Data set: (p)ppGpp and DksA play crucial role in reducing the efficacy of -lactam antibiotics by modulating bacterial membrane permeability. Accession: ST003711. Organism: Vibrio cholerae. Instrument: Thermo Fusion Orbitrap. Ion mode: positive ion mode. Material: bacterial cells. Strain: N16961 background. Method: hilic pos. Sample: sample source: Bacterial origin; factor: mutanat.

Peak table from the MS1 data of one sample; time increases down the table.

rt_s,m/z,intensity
320,143.1180,2.7e4
320,730.0023,2.5e4
320,314.6979,2.1e4
320,156.9840,1.9e4
320,758.9202,1.8e4
320,388.6307,1.8e4
320,313.1143,1.7e4
320,240.7655,1.7e4
320,238.7684,1.6e4
320,750.9317,1.6e4
320,312.7009,1.4e4
320,186.1601,1.4e4
320,736.9549,1.2e4
320,568.9221,1.1e4
320,351.8428,1.1e4
320,760.9173,1.0e4
320,316.6953,9.7e3
320,162.1125,9.4e3
320,296.7276,7.9e3
320,273.1673,6.8e3
320,845.5961,6.4e3
320,282.2792,6.1e3
320,382.1951,4.7e3
321,775.8551,3.0e4
321,777.8523,2.8e4
321,212.1394,2.7e4
321,303.1486,2.6e4
321,796.7845,2.2e4
321,773.8582,2.2e4
321,558.3134,2.2e4
321,779.8493,1.8e4
321,390.6279,1.7e4
321,372.6574,1.6e4
321,782.8079,1.3e4
321,448.5874,1.3e4
321,446.5901,1.3e4
321,464.5606,1.2e4
321,386.6338,1.2e4
321,780.8108,1.2e4
321,462.5636,1.2e4
